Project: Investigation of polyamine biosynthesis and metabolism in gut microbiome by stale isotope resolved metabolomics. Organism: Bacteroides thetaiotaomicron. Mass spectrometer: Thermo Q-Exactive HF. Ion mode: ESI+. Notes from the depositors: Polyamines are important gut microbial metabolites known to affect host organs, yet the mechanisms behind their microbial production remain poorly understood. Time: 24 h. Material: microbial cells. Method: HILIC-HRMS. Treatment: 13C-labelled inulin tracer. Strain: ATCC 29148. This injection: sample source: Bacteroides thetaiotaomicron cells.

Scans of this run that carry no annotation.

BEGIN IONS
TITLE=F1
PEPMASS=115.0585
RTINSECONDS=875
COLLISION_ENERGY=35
68.0502 8
69.0534 1
70.0658 100
97.0764 4
115.0585 4
END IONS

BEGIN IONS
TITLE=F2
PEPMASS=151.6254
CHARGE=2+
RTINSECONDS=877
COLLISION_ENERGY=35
58.0659 21
59.0737 30
65.4665 3
68.0210 3
70.8331 3
74.0607 3
84.0812 3
89.0602 4
114.1279 8
123.0915 3
128.6229 17
129.1250 3
151.6255 100
204.9790 6
END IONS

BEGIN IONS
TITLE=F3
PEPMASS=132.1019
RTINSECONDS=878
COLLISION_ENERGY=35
70.0658 100
83.0013 3
115.0870 9
116.0708 63
END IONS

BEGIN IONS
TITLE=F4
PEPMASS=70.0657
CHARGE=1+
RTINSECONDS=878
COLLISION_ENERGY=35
68.0502 2
70.0658 100
END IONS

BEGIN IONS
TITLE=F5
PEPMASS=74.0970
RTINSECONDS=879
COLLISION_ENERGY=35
54.2205 2
56.0502 7
56.2611 2
57.0706 3
57.2998 2
58.3233 2
62.9117 2
62.9238 2
62.9292 2
65.4014 3
65.4402 2
68.0661 2
68.0802 2
74.0971 100
END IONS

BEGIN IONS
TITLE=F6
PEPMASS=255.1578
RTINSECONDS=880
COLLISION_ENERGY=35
70.0659 2
98.0604 3
125.0711 5
166.1337 4
167.1180 16
168.1215 3
169.1335 2
194.1288 41
195.1129 100
196.1164 19
197.1282 5
220.1080 3
237.1349 7
238.1380 1
END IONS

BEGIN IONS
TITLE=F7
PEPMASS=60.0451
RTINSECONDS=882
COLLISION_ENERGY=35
59.0611 100
60.0452 7
60.0564 5
60.0582 1
60.0645 5
60.0816 1
END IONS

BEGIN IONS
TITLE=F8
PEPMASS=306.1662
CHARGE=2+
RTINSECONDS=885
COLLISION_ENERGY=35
52.8393 12
60.4381 14
70.0658 28
70.8626 13
84.0814 62
84.4482 12
129.1024 100
175.1189 39
209.0922 15
246.1323 12
329.1931 81
330.1971 14
425.2457 13
583.0267 17
END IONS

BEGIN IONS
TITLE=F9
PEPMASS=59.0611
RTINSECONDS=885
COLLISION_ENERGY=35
58.0658 1
59.0611 100
END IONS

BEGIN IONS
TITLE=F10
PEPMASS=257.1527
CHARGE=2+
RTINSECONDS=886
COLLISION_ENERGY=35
70.0659 2
84.0814 3
98.0605 3
129.1024 3
169.1335 21
196.1163 3
196.1350 4
196.1448 3
197.1184 15
197.1283 100
198.1319 15
211.1554 2
212.0951 14
239.1504 15
END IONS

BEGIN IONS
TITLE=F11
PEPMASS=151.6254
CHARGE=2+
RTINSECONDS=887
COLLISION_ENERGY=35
58.0659 21
59.0737 27
65.2058 5
73.7402 4
80.1938 4
84.0815 6
89.0602 6
114.1280 6
128.6229 17
138.7108 5
151.6257 100
171.5943 4
207.0583 6
247.8466 4
END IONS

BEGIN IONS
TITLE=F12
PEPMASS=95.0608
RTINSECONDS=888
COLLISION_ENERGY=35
58.9399 5
68.0501 23
91.9377 4
95.0608 100
END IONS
